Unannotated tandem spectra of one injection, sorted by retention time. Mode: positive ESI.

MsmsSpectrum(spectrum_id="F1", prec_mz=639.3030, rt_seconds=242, peak_list=[(639.3054, 100), (429.1675, 65), (301.1558, 60), (133.0847, 31), (177.1111, 28), (302.1652, 22), (431.1811, 22), (89.0579, 20), (221.1383, 14), (401.1766, 13), (273.1615, 11), (188.0692, 10), (102.0686, 10), (328.1454, 10), (430.1647, 10), (286.1293, 9), (357.1820, 9), (312.1246, 9), (330.1569, 8), (636.3956, 8), (636.2887, 8), (166.0916, 8)])

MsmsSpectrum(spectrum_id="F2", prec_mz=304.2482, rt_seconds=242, peak_list=[(304.2508, 100), (118.0873, 21), (164.0868, 9), (214.2169, 8), (241.9879, 7), (95.0691, 7), (130.1026, 7), (100.0789, 6), (146.0828, 6), (205.9693, 5), (263.0329, 5), (154.0671, 5), (172.1307, 5), (133.9689, 4), (302.2329, 4), (85.1014, 4), (210.9987, 4), (212.9143, 4), (257.1252, 4), (217.9551, 4), (302.1831, 3), (127.1134, 3)])

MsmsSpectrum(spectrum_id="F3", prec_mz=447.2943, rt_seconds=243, peak_list=[(447.2926, 100), (428.3163, 32), (128.0730, 7), (445.2209, 7), (277.2096, 6), (430.3305, 6), (429.3187, 6), (410.4214, 5), (124.0766, 5), (371.2268, 5), (399.2760, 5), (293.0506, 4), (143.0831, 4), (236.9277, 4), (434.2521, 4), (347.1922, 4), (137.0604, 3), (191.1409, 3), (318.1216, 3), (271.2032, 3), (429.2852, 3), (431.1713, 3)])

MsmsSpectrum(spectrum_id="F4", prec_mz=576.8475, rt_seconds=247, peak_list=[(133.0854, 100), (177.1115, 61), (89.0594, 55), (221.1381, 39), (124.0829, 34), (102.0665, 31), (188.1028, 25), (243.1479, 23), (155.1003, 21), (117.0909, 20), (239.1191, 19), (146.0932, 17), (178.1173, 12), (232.1293, 12), (210.1220, 12), (199.1246, 12), (80.0542, 11), (131.0696, 11), (144.0744, 11), (309.1844, 11), (371.2247, 11), (571.9977, 11)])

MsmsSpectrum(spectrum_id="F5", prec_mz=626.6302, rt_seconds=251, peak_list=[(623.0314, 100), (624.0338, 29), (89.0592, 13), (133.0858, 12), (541.0128, 10), (559.0190, 6), (177.1119, 5), (212.9209, 5), (478.9909, 5), (146.0929, 5), (247.9332, 5), (281.9501, 4), (155.0939, 4), (254.9254, 4), (478.0061, 4), (254.1479, 3), (311.9458, 3), (332.9525, 3), (374.9731, 3), (353.2049, 3), (623.3510, 3), (246.9329, 3)])

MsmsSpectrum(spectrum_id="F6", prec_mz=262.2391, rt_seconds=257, peak_list=[(262.2406, 100), (214.2165, 43), (122.0791, 16), (215.2220, 10), (88.0740, 9), (85.1014, 9), (250.9355, 9), (159.0079, 7), (234.0271, 6), (244.1203, 6), (202.9642, 6), (199.0691, 5), (218.2071, 5), (239.9987, 5)])

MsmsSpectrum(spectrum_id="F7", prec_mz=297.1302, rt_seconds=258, peak_list=[(297.1330, 100), (149.1351, 19), (159.1151, 14), (221.1116, 13), (218.1859, 12), (295.1525, 11), (237.1075, 11), (133.1049, 11), (178.0768, 10), (191.1015, 10), (188.1048, 10), (235.1250, 10), (253.9126, 9), (97.9867, 8), (141.1204, 8), (149.0514, 7), (182.0808, 7), (134.9299, 7), (249.1057, 6)])

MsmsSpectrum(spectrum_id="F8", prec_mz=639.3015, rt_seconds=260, peak_list=[(639.3038, 100), (177.1135, 47), (301.1548, 46), (89.0579, 44), (133.0851, 39), (429.1641, 30), (431.1728, 23), (516.2318, 22), (432.1759, 17), (155.0970, 15), (102.0672, 15), (430.1677, 15), (302.1554, 15), (221.1425, 12), (401.1773, 11), (124.0779, 11), (199.1296, 11), (328.1371, 10), (303.1463, 10), (113.0587, 8), (212.1338, 8), (285.1284, 8)])

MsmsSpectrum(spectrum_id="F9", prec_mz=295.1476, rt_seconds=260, peak_list=[(189.0908, 100), (295.1452, 89), (107.0474, 41), (235.1288, 19), (178.0939, 14), (201.0873, 12), (111.0808, 10), (156.0990, 10), (249.1812, 10), (213.1451, 9), (215.1250, 8), (108.0206, 8), (163.1009, 8), (293.2089, 8), (265.1070, 7), (147.0806, 7), (250.9467, 7), (164.0712, 7), (214.1807, 7), (293.2417, 6), (246.1383, 6)])

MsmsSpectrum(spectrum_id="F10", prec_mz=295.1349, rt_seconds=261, peak_list=[(107.0490, 100), (189.0893, 66), (171.0825, 15), (153.1288, 8), (216.0487, 7), (235.1280, 7), (250.2472, 7), (93.0689, 6), (108.0533, 6), (161.0741, 6), (144.0831, 6), (175.1132, 6), (277.2158, 6), (293.2221, 6), (95.0830, 5), (79.0529, 5), (135.1188, 5), (189.0429, 5), (193.0827, 5), (236.1298, 5), (247.0680, 5), (261.2185, 5)])

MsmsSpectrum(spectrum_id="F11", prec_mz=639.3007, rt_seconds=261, peak_list=[(639.3044, 100), (301.1532, 52), (89.0581, 42), (429.1646, 36), (431.1801, 33), (221.1362, 33), (177.1098, 30), (133.0858, 26), (413.1706, 18), (87.0409, 17), (168.1043, 17), (329.1463, 16), (302.1564, 13), (516.2276, 12), (243.1559, 12), (166.0907, 11), (419.2345, 11), (102.0679, 10), (256.1473, 10), (430.1686, 10), (284.1552, 10), (125.0845, 9)])

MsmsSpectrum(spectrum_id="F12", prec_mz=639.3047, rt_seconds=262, peak_list=[(639.3036, 100), (301.1552, 50), (429.1692, 43), (133.0878, 39), (89.0603, 36), (177.1114, 29), (328.1439, 25), (221.1414, 17), (431.1829, 16), (430.1627, 16), (302.1573, 15), (273.1646, 14), (413.1725, 14), (110.0718, 13), (309.1717, 12), (117.0954, 11), (505.2141, 11), (300.1546, 11), (354.4268, 11), (255.1451, 10), (599.2977, 10), (622.2822, 10)])

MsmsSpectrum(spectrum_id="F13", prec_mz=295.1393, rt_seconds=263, peak_list=[(295.1403, 100), (107.0466, 58), (293.2114, 15), (235.1318, 15), (189.0951, 14), (190.0912, 10), (133.0647, 8), (147.0806, 7), (128.0646, 7), (279.1574, 6), (273.1328, 6), (139.0747, 6), (154.0934, 6), (96.0896, 6), (215.1323, 6), (221.9913, 5), (117.0892, 5), (227.0146, 5), (237.1186, 5), (173.0633, 5), (293.1781, 4), (216.1322, 4)])

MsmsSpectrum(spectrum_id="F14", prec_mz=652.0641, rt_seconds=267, peak_list=[(89.0599, 100), (133.0856, 82), (177.1125, 69), (146.0932, 39), (124.0822, 38), (102.0677, 33), (87.0460, 25), (168.1083, 25), (144.0765, 22), (309.1880, 20), (221.1390, 19), (80.0532, 14), (190.1172, 13), (210.1098, 12), (219.1230, 12), (394.9010, 12), (118.0944, 12), (378.8226, 11), (649.3647, 11), (601.1990, 11), (232.1276, 11), (118.0626, 10)])

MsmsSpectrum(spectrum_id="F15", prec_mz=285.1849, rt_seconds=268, peak_list=[(121.0656, 100), (285.1868, 61), (151.1092, 30), (267.1736, 21), (147.1145, 14), (122.0680, 10), (133.1024, 10), (135.0789, 7), (152.1163, 7), (268.1913, 5), (225.1294, 5), (137.0965, 5), (107.0824, 5), (202.1153, 5), (106.0674, 4), (145.0663, 4), (96.0892, 4), (263.0948, 4), (134.1020, 4), (81.0686, 4), (85.0662, 4), (239.9825, 4)])

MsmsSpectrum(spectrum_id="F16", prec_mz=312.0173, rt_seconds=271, peak_list=[(230.0366, 100), (231.0411, 88), (233.0428, 18), (294.0080, 14), (232.0304, 10), (232.0486, 9), (195.0716, 8), (266.0115, 7), (268.0104, 7), (298.8329, 6), (267.0214, 6), (270.1480, 6), (293.2141, 6), (125.0945, 5), (265.1291, 5), (293.0033, 5), (163.0764, 5), (128.0519, 5), (232.9951, 5), (109.0992, 5), (251.1257, 5), (289.1628, 5)])

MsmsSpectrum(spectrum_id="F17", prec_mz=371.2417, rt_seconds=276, peak_list=[(371.2393, 100), (177.0538, 22), (297.1668, 11), (317.2253, 11), (337.2410, 9), (147.0760, 9), (299.0232, 9), (348.9963, 9), (360.0131, 9), (225.1143, 9), (161.1300, 8), (317.0953, 8), (130.0796, 8), (154.0582, 8), (237.1561, 8), (253.1009, 8), (189.1222, 7), (207.0967, 7), (267.1724, 6), (158.0761, 6), (316.1971, 6), (167.0805, 6)])

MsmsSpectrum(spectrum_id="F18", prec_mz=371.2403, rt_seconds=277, peak_list=[(371.2407, 100), (369.1873, 20), (157.1043, 12), (355.2016, 11), (117.0316, 10), (206.9815, 10), (121.0645, 10), (329.2047, 9), (341.0824, 9), (177.0548, 8), (326.1224, 8), (129.0560, 8), (137.1353, 8), (149.0547, 8), (357.9856, 8), (122.1033, 7), (353.1936, 7), (177.1256, 7), (228.9133, 7), (281.1717, 7), (325.1858, 6), (337.1884, 6)])

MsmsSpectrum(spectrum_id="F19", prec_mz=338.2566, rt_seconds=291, peak_list=[(171.1386, 100), (321.2318, 12), (172.1426, 12), (336.2677, 7), (161.1005, 6), (336.1848, 5), (288.8878, 5), (172.1197, 5), (317.1765, 5), (95.0497, 5), (320.2780, 5), (252.0708, 4), (297.1118, 4), (171.1059, 4), (179.1405, 4), (195.1189, 4), (226.1261, 4), (243.0698, 4), (160.9680, 3), (279.1611, 3), (299.1734, 3), (157.0145, 3)])

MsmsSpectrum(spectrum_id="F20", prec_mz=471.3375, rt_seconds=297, peak_list=[(171.1376, 100), (453.3054, 17), (172.1427, 13), (133.0841, 8), (471.3419, 6), (469.2000, 6), (89.0615, 3), (454.3138, 3), (127.1121, 2), (409.2013, 2)])

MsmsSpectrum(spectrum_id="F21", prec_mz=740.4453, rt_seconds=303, peak_list=[(740.4484, 100), (89.0602, 9), (171.1390, 7), (343.1269, 7), (414.0438, 6), (738.2671, 6), (124.0805, 5), (274.2821, 5), (279.1402, 5), (675.2603, 5), (614.1028, 4), (731.4153, 4), (121.0626, 4), (567.3102, 4), (172.1386, 4), (175.1093, 4), (498.2642, 4), (99.0465, 4), (131.0750, 4), (251.1433, 4), (416.1919, 4), (621.2826, 4)])

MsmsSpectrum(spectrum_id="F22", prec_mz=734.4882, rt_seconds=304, peak_list=[(171.1401, 100), (734.4814, 59), (133.0847, 21), (89.0581, 20), (411.2456, 14), (343.1315, 13), (730.6423, 11), (587.3780, 10), (175.1478, 9), (285.1236, 9), (691.3477, 8), (376.3690, 7), (637.0054, 7), (239.2841, 7), (292.0876, 7), (663.4279, 7), (186.1042, 7), (413.0966, 7), (345.2249, 7), (127.1114, 7), (205.0510, 7), (428.7785, 7)])

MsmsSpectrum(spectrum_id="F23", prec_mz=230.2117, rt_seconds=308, peak_list=[(230.2079, 100), (212.2038, 17), (202.2163, 16), (203.2152, 16), (169.1673, 12), (211.2205, 8), (213.2068, 7), (111.0820, 6), (167.0581, 6), (184.0987, 5)])

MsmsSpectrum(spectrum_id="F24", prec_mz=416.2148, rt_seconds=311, peak_list=[(119.0852, 100), (135.0802, 20), (120.0869, 10), (416.2097, 4), (136.0855, 4), (133.0640, 3), (341.1884, 3), (161.1328, 2), (409.1604, 2)])

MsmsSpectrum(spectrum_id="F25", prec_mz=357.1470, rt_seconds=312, peak_list=[(357.1491, 100), (333.1947, 13), (137.0587, 9), (331.1821, 9), (340.3751, 8), (181.1593, 7), (216.1230, 7), (331.9085, 7), (333.1531, 7), (197.0793, 6), (201.1586, 6), (178.1302, 6), (305.1714, 6), (341.2472, 5), (355.2803, 5), (243.1350, 5), (219.2104, 5), (171.0111, 4), (163.1529, 4), (332.1925, 4)])

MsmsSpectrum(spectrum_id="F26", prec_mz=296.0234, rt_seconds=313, peak_list=[(214.0416, 100), (215.0489, 97), (250.0174, 48), (216.0469, 17), (278.0155, 15), (252.0132, 14), (296.0250, 12), (217.0464, 10), (280.0091, 9), (251.0222, 4), (180.0824, 4), (178.0665, 3), (279.0157, 2)])

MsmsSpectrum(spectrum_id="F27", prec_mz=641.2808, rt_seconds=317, peak_list=[(641.2790, 100), (199.1504, 33), (639.2939, 33), (177.1125, 23), (143.0832, 19), (133.0851, 16), (89.0594, 15), (521.2275, 14), (441.8598, 13), (313.2634, 13), (221.1385, 12), (314.2819, 12), (117.0748, 10), (161.0665, 10), (212.1384, 9), (161.0947, 9), (583.2632, 9), (155.1033, 8), (459.2526, 8), (157.0982, 7), (282.8365, 7), (200.1531, 7)])

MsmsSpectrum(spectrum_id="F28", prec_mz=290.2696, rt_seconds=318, peak_list=[(290.2710, 100), (242.2462, 39), (226.2186, 20), (243.2506, 9), (227.2193, 9), (86.0601, 5), (118.0847, 5), (183.1761, 3), (177.1280, 3), (246.1478, 3), (273.2472, 3), (139.0221, 2), (195.0990, 2), (210.2303, 2), (242.1937, 2), (272.2597, 2), (139.0096, 2), (167.8734, 2), (119.0904, 2), (226.1634, 2), (213.0122, 2)])

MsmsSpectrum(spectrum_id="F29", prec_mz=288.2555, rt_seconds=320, peak_list=[(226.2170, 100), (242.2454, 12), (227.2202, 12), (184.2036, 11), (246.2404, 5), (137.0475, 4), (224.8656, 4), (241.8606, 3), (271.1111, 3), (155.9758, 3), (102.0550, 3), (214.1265, 3), (228.2240, 3), (88.0751, 3), (244.1665, 3), (97.0909, 2), (285.9569, 2)])

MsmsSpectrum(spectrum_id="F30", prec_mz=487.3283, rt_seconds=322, peak_list=[(487.3260, 100), (426.1383, 19), (445.2844, 14), (119.0874, 13), (133.0850, 10), (401.1805, 10), (442.3347, 10), (393.3078, 9), (420.1403, 9), (159.1234, 9), (356.9320, 9), (383.0853, 8), (353.2339, 8), (421.1358, 8), (444.1529, 8), (103.0396, 7), (155.0670, 7), (393.1960, 7), (135.1160, 7), (174.0043, 7), (189.1646, 7), (153.1276, 7)])

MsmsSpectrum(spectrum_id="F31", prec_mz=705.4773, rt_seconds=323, peak_list=[(357.2768, 100), (133.0855, 26), (358.2732, 23), (89.0614, 18), (357.1443, 14), (249.1808, 11), (375.2950, 11), (217.1288, 8), (243.1202, 8), (229.1981, 7), (221.1459, 7), (177.1184, 7), (373.2823, 7), (171.1185, 6), (339.2606, 6), (147.1178, 6), (159.1170, 6), (349.1009, 6), (287.1988, 5), (703.4689, 5), (371.1607, 5), (191.0937, 5)])

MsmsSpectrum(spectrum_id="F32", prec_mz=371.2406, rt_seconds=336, peak_list=[(371.2411, 100), (177.0531, 5), (245.0816, 2), (369.1308, 2), (253.0852, 2), (285.1159, 2), (122.0682, 2), (328.1967, 2), (346.2150, 1), (145.0271, 1), (358.3049, 1), (227.0706, 1), (158.1047, 1), (162.0592, 1), (199.1096, 1), (286.1227, 1), (369.2442, 1), (205.1930, 1), (289.2118, 1), (369.2144, 1), (109.1002, 1), (369.2701, 1)])

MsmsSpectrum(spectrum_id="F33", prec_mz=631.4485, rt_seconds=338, peak_list=[(199.1692, 100), (200.1710, 16), (613.4138, 14), (631.4483, 12), (133.0850, 8), (89.0597, 7), (177.1120, 4), (331.2451, 3), (134.0873, 3), (463.2525, 2), (146.0944, 2)])

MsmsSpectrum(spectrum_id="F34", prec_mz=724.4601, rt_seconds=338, peak_list=[(724.4520, 100), (89.0589, 11), (177.1079, 5), (133.0890, 5), (385.1757, 5), (721.4995, 5), (243.1196, 4), (551.3076, 4), (124.0780, 3), (227.1510, 3), (115.0717, 3), (721.3287, 3), (117.0892, 3), (277.8367, 3), (704.6832, 3), (665.3176, 2), (364.1984, 2), (635.0508, 2), (645.5026, 2), (217.1408, 2), (496.9339, 2), (691.0724, 2)])

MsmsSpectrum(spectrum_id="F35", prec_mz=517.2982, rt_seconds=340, peak_list=[(517.2957, 100), (184.0740, 25), (515.3552, 24), (320.1556, 12), (327.1961, 10), (151.0936, 9), (130.0765, 8), (227.2025, 8), (133.0851, 8), (210.1147, 8), (381.2768, 8), (80.9485, 8), (460.2993, 8), (468.3038, 8), (513.6666, 8), (85.0997, 7), (123.1126, 7), (197.1556, 7), (213.0865, 7), (214.1675, 7), (371.0262, 7), (421.1257, 7)])

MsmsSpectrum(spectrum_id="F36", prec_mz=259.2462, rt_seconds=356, peak_list=[(230.2465, 100), (240.2299, 41), (259.2478, 26), (231.2488, 17), (212.2381, 10), (241.2388, 5), (90.0534, 5), (186.1388, 3), (85.0994, 3), (221.9657, 3), (241.1830, 3), (128.1443, 3), (168.0520, 2), (233.2591, 2), (234.0542, 2), (85.0844, 2)])

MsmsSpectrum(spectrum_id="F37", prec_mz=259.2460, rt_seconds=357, peak_list=[(230.2473, 100), (240.2313, 35), (259.2480, 25), (241.2384, 13), (231.2498, 11), (212.2364, 11), (232.2512, 4)])

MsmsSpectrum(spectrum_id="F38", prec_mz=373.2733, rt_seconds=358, peak_list=[(373.2759, 100), (97.0658, 33), (109.0646, 30), (371.2390, 10), (123.0796, 8), (355.2645, 7), (161.1353, 6), (191.1421, 6), (177.1223, 6), (81.0690, 5), (279.2137, 5), (257.1927, 5), (356.2568, 4), (243.1131, 4), (155.0890, 4), (319.2555, 4), (228.1865, 4), (203.1401, 4), (214.1662, 4), (225.1668, 4), (121.0984, 4), (148.0887, 4)])

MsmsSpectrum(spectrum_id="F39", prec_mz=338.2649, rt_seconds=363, peak_list=[(338.2687, 100), (203.0134, 10), (256.1619, 10), (320.2855, 10), (246.0803, 9), (263.2051, 9), (147.1205, 9), (322.9717, 9), (277.2458, 6), (197.1483, 6), (276.2290, 6), (299.2805, 6), (322.2568, 5)])

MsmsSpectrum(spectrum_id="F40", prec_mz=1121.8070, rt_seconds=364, peak_list=[(1121.8053, 100), (975.7433, 13), (976.7557, 5), (957.7341, 3), (829.6953, 3), (830.7049, 2), (977.7579, 2), (682.6298, 2), (149.1295, 2), (958.7260, 1), (243.2086, 1), (700.6501, 1), (811.6882, 1), (177.1648, 1), (622.0245, 1), (1119.8046, 1), (599.5546, 1), (681.6216, 1), (831.6862, 1), (150.1407, 1), (271.2353, 1), (811.6484, 1)])

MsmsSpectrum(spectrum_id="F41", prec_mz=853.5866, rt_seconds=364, peak_list=[(853.5872, 100), (133.0875, 7), (613.3033, 4), (851.5224, 4), (850.5449, 4), (850.4915, 4), (778.4607, 4), (851.4293, 4), (391.2621, 3), (795.4243, 3), (553.2889, 3), (86.0983, 3), (121.0635, 3), (89.0603, 3), (311.1872, 3), (187.1512, 3), (385.1867, 3), (648.4587, 3), (117.0703, 3), (636.8702, 3), (199.1073, 2), (352.2368, 2)])

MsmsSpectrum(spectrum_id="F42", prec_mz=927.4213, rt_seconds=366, peak_list=[(927.4236, 100), (925.5567, 37), (925.4516, 24), (923.5748, 21), (867.4026, 16), (133.0853, 9), (247.2050, 9), (89.0608, 8), (747.3711, 8), (923.4409, 7), (365.2490, 7), (291.2350, 7), (924.5820, 7), (869.4081, 7), (923.0601, 6), (507.2976, 6), (123.1171, 6), (134.0902, 6), (924.5505, 6), (924.0749, 6), (121.1029, 5), (868.4134, 5)])

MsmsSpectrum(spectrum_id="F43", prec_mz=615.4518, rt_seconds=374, peak_list=[(227.2006, 100), (228.2042, 13), (615.4518, 12), (89.0595, 12), (133.0854, 11), (597.4224, 10), (177.1118, 7), (221.1371, 4), (247.2032, 3), (121.0637, 3), (606.3806, 3), (243.1507, 3), (598.4203, 3), (291.2327, 2), (87.0431, 2), (85.1007, 2)])

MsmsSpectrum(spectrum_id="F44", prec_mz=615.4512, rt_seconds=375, peak_list=[(227.2007, 100), (615.4501, 19), (597.4208, 18), (228.2041, 17), (133.0858, 13), (89.0592, 11), (177.1118, 8), (598.4233, 6), (221.1391, 6), (291.2330, 3), (247.2055, 3), (121.0636, 3), (199.1270, 3), (606.3801, 3), (243.1512, 2), (606.8861, 2), (165.0905, 2)])

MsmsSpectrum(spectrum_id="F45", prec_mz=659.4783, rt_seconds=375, peak_list=[(227.2010, 100), (228.2043, 16), (659.4758, 14), (133.0858, 12), (641.4449, 12), (89.0594, 11), (177.1124, 7), (221.1389, 4), (656.9400, 3), (463.2532, 3), (121.0637, 2), (642.4513, 2), (291.2302, 2), (87.0438, 2), (650.4086, 2), (656.4401, 2), (247.2038, 2)])

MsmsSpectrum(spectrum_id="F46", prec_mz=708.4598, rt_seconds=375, peak_list=[(708.4584, 100), (705.4233, 32), (705.9258, 26), (706.4252, 15), (133.0851, 8), (706.9306, 5), (177.1112, 4), (89.0597, 4), (507.2806, 4), (221.1396, 3), (227.2003, 2), (199.1250, 2), (291.2320, 2), (243.1545, 2), (87.0417, 2), (247.2045, 2), (642.3851, 2), (121.0656, 2), (155.1005, 2), (146.0922, 1)])

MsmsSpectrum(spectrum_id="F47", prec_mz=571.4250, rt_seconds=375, peak_list=[(227.2007, 100), (228.2032, 15), (553.3940, 12), (133.0855, 9), (571.4238, 8), (89.0587, 7), (177.1119, 6), (554.3984, 5), (247.2048, 2), (121.0642, 2), (221.1372, 2)])

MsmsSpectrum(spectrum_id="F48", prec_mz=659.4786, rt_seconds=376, peak_list=[(227.2003, 100), (659.4729, 14), (228.2044, 13), (133.0856, 12), (89.0596, 12), (641.4479, 8), (177.1120, 8), (656.4451, 4), (247.2061, 3), (642.4463, 3), (656.9412, 3), (121.0643, 3), (221.1366, 2), (229.2100, 2), (291.2308, 2), (85.1009, 2)])

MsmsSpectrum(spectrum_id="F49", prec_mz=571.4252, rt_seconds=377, peak_list=[(227.2005, 100), (228.2042, 16), (553.3949, 13), (571.4254, 9), (133.0845, 7), (89.0596, 6), (177.1118, 5), (554.3962, 4)])

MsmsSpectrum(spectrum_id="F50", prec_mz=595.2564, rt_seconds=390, peak_list=[(551.2707, 100), (595.2571, 59), (552.2744, 55), (593.3337, 26), (448.1927, 17), (477.2650, 16), (89.0606, 16), (462.2047, 15), (460.2250, 11), (449.2051, 10), (165.0949, 9), (553.2813, 9), (247.2065, 8), (477.2272, 8), (461.2243, 8), (386.2462, 8), (578.3483, 7), (407.2309, 7), (463.2205, 7), (432.2109, 7), (450.1949, 6), (564.8957, 6)])

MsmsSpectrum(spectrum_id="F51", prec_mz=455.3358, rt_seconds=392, peak_list=[(455.3371, 100), (453.2966, 12), (315.1835, 7), (82.0740, 4), (83.0853, 4), (278.1437, 4), (165.0966, 4), (365.3221, 4), (453.3894, 4), (133.0870, 4), (395.2615, 4), (115.0373, 3), (190.1300, 3), (253.2114, 3), (110.1019, 3), (189.1602, 3), (133.1019, 3), (349.3018, 3), (367.3130, 3), (409.3083, 3), (137.9064, 3), (277.2162, 3)])

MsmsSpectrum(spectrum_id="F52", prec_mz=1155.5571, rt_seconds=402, peak_list=[(1155.5629, 100), (1153.5725, 45), (1152.5765, 15), (1035.5115, 15), (1036.5396, 14), (1096.5576, 14), (976.4899, 11), (975.4983, 11), (1095.5554, 9), (735.4106, 9), (973.5097, 9), (974.5265, 9), (675.3911, 8), (242.2891, 8), (637.3807, 8), (1097.5609, 8), (913.4706, 7), (1152.6432, 7), (277.1917, 7), (915.4976, 7), (319.2368, 6), (692.4027, 6)])

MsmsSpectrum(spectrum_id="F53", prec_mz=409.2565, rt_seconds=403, peak_list=[(409.2586, 100), (349.2334, 27), (289.2193, 9), (205.1210, 8), (253.1961, 7), (85.0966, 6), (351.2471, 6), (407.2724, 6), (293.1966, 6), (189.1631, 5), (347.2563, 5), (131.0820, 4), (119.0789, 4), (143.0894, 4), (350.2245, 4), (269.2085, 4), (296.1573, 4), (168.0873, 4), (289.0643, 3)])

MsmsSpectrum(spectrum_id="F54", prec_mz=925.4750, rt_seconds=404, peak_list=[(925.4824, 100), (923.4965, 66), (865.4584, 24), (921.4682, 22), (683.4088, 20), (922.4768, 19), (922.0136, 15), (921.5406, 14), (803.4740, 14), (565.3481, 13), (175.1474, 13), (309.1881, 13), (681.0679, 13), (686.3921, 12), (805.4320, 12), (861.4637, 11), (923.0211, 11), (169.1025, 11), (745.4074, 11), (923.6426, 11), (865.5149, 10), (199.1540, 10)])

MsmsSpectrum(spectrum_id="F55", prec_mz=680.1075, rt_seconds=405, peak_list=[(89.0583, 100), (680.1019, 91), (677.4824, 89), (619.3450, 79), (678.4097, 72), (133.0856, 70), (146.0944, 66), (439.2853, 60), (166.0890, 56), (678.4565, 52), (559.3281, 50), (499.3006, 48), (342.1975, 47), (87.0464, 46), (117.0924, 43), (244.1615, 43), (283.1739, 38), (326.9673, 35), (113.0567, 34), (162.0875, 34), (225.0924, 34), (632.3720, 34)])

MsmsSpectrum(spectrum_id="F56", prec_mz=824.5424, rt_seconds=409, peak_list=[(824.5404, 100), (255.2307, 6), (595.3283, 4), (256.2374, 3), (822.5395, 3), (821.5342, 3), (306.2599, 3), (253.1951, 2), (134.0940, 2), (143.0866, 2), (131.0885, 2), (745.4256, 2), (820.6221, 2), (525.2903, 2), (793.0010, 2), (363.1988, 2), (700.3286, 2), (749.0856, 2), (269.2620, 2), (708.8136, 2), (820.4764, 2), (645.3920, 1)])

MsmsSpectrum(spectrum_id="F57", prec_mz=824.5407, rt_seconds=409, peak_list=[(824.5423, 100), (256.2370, 4), (821.4957, 3), (247.2071, 2), (595.3326, 2), (177.1148, 2), (820.6039, 2), (257.2372, 2), (161.1176, 2), (188.1037, 2), (763.4021, 2), (800.8395, 2), (255.2373, 2), (821.5972, 2), (145.1014, 1), (442.2927, 1), (753.4766, 1), (310.2902, 1), (283.2564, 1), (461.7924, 1), (695.0170, 1), (259.2068, 1)])

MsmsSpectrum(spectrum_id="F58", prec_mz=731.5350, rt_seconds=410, peak_list=[(255.2315, 100), (256.2363, 15), (731.5341, 15), (89.0595, 10), (133.0878, 6), (713.5016, 4), (257.2417, 3), (177.1142, 3), (311.2695, 2), (714.5182, 2)])

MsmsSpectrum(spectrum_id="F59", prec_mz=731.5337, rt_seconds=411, peak_list=[(255.2316, 100), (731.5347, 26), (256.2355, 18), (713.5047, 12), (133.0854, 8), (89.0598, 5), (714.5032, 4), (671.4081, 3), (117.0902, 3), (551.3610, 2), (177.1134, 2)])

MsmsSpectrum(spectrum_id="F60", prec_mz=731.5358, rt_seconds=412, peak_list=[(255.2315, 100), (256.2354, 18), (731.5358, 11), (89.0591, 11), (133.0855, 9), (177.1126, 4), (507.2829, 3), (713.5062, 3)])

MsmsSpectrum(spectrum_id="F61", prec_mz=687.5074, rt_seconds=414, peak_list=[(255.2323, 100), (687.5034, 20), (256.2318, 15), (669.4792, 11), (133.0867, 10), (89.0602, 9), (177.1145, 6), (463.2518, 4), (685.4447, 3), (670.4780, 3), (684.4130, 3), (175.1264, 3), (117.0911, 2), (86.9158, 2)])

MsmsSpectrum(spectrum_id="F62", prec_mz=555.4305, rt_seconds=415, peak_list=[(255.2317, 100), (256.2345, 17), (537.3991, 11), (538.4066, 4), (133.0859, 4), (555.4291, 4), (89.0588, 3), (553.3384, 3)])

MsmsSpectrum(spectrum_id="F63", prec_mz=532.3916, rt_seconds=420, peak_list=[(117.0902, 100), (175.1343, 37), (146.1091, 23), (204.1553, 22), (101.0952, 13), (292.2169, 13), (108.0906, 12), (234.1757, 9), (476.3262, 9), (530.3497, 8), (164.0074, 8), (118.0943, 7), (393.2797, 7), (137.0893, 7), (251.2006, 7), (355.1957, 7), (529.3405, 7), (272.1252, 7), (147.1146, 6), (435.3769, 6), (184.1409, 6), (217.0619, 6)])

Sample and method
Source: Homo sapiens
Mass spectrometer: maXis
Study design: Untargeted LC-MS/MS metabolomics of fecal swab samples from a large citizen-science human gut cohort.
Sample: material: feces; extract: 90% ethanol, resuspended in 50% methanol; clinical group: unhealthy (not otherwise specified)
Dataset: AmericanGut3K dataset
